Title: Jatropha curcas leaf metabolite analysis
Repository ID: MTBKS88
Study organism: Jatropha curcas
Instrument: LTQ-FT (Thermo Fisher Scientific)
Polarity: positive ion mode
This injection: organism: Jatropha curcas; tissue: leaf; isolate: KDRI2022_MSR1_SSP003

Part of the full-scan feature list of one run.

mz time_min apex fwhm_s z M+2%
660.206 6.37 1.1e4 14 - -
294.264 6.37 7.6e3 35 - -
277.084 6.37 7.6e3 10 - -
1211.396 6.37 6.6e3 15 - -
610.220 6.37 6.2e3 21 - -
311.001 6.37 5.8e3 33 - -
236.180 6.37 4.7e3 38 - -
272.129 6.40 1.3e4 11 - -
255.108 6.40 1.1e4 12 - -
1388.983 6.40 1.1e4 10 - -
1102.700 6.40 1.0e4 64 1 -
360.158 6.40 9.4e3 17 - -
705.718 6.40 9.4e3 12 - -
1206.436 6.40 8.8e3 9 - -
1046.805 6.40 7.4e3 12 - -
381.036 6.40 7.1e3 26 - -
305.135 6.40 5.4e3 28 - -
304.634 6.40 5.0e3 35 - -
362.590 6.40 3.4e3 16 - -
522.193 6.43 1.5e4 18 - -
325.110 6.43 1.5e4 10 - -
685.209 6.43 1.1e4 10 - -
1046.258 6.43 1.1e4 12 2 -
272.132 6.43 1.1e4 7 - -
522.173 6.43 9.8e3 12 - -
351.138 6.43 9.4e3 14 - -
523.166 6.43 7.2e3 8 - -
235.736 6.43 7.1e3 12 - -
269.790 6.43 5.6e3 21 - -
234.087 6.43 4.5e3 8 - -
325.106 6.47 2.2e4 10 - -
1049.265 6.47 2.1e4 14 1 -
505.177 6.47 1.7e4 12 - -
249.206 6.47 1.5e4 40 - -
1388.448 6.47 1.4e4 8 - -
1027.358 6.47 1.3e4 10 - -
712.200 6.47 1.1e4 12 - -
696.226 6.47 1.1e4 12 - -
525.167 6.47 1.1e4 12 - -
523.187 6.47 8.9e3 15 - -
981.474 6.47 7.8e3 22 2 -
234.085 6.47 7.4e3 12 - -
325.117 6.47 7.2e3 10 - -
249.202 6.47 6.5e3 78 - -
883.259 6.47 6.2e3 12 - -
381.069 6.47 5.2e3 14 - -
567.151 6.47 4.9e3 17 - -
522.694 6.47 4.7e3 13 - -
1047.305 6.47 3.5e3 8 - -
377.042 6.50 2.2e4 19 - -
704.180 6.50 2.1e4 14 2 -
875.222 6.50 1.9e4 12 2 -
271.188 6.50 1.9e4 28 - -
353.612 6.50 1.9e4 16 - -
704.201 6.50 1.7e4 16 2 -
875.254 6.50 1.6e4 14 2 -
353.608 6.50 1.5e4 16 2 -
951.398 6.50 1.2e4 16 - -
353.616 6.50 1.1e4 14 - -
867.285 6.50 1.1e4 12 - -
1215.943 6.50 9.5e3 10 - -
366.105 6.50 8.4e3 17 - -
723.197 6.50 8.0e3 14 - -
266.578 6.50 7.9e3 14 - -
235.737 6.50 7.8e3 13 - -
610.212 6.50 5.8e3 24 - -
234.093 6.50 5.6e3 8 - -
343.116 6.50 4.9e3 15 - -
232.062 6.50 4.5e3 14 - -
533.125 6.50 3.1e3 16 - -
232.065 6.54 1.4e4 14 - -
362.088 6.54 1.1e4 17 - -
541.142 6.54 8.6e3 12 - -
359.748 6.54 5.4e3 23 - -
813.168 6.54 4.3e3 10 - -
405.208 6.54 3.9e3 33 - -
813.184 6.57 2.3e4 8 - -
362.094 6.57 7.0e3 16 - -
343.127 6.57 3.9e3 16 - -
1123.647 6.57 3.9e3 8 - -
554.161 6.64 1.5e4 5 - -
619.140 6.64 1.4e4 9 - -
311.995 6.64 1.2e4 22 - -
921.270 6.64 1.2e4 5 - -
589.159 6.64 7.2e3 13 - -
381.036 6.64 5.2e3 10 - -
765.198 6.67 1.7e4 9 - -
288.069 6.67 8.2e3 9 - -
242.087 6.67 5.8e3 7 - -
269.809 6.67 3.7e3 15 - -
308.076 6.69 2.0e4 10 2 -
469.087 6.69 1.5e4 8 - -
328.589 6.69 1.5e4 8 - -
404.097 6.69 1.3e4 8 - -
807.210 6.69 1.2e4 8 - -
253.071 6.69 9.7e3 10 - -
615.120 6.69 5.3e3 8 - -
253.066 6.69 3.5e3 12 - -
539.596 6.69 3.5e3 29 - -
765.160 6.69 2.9e3 7 - -
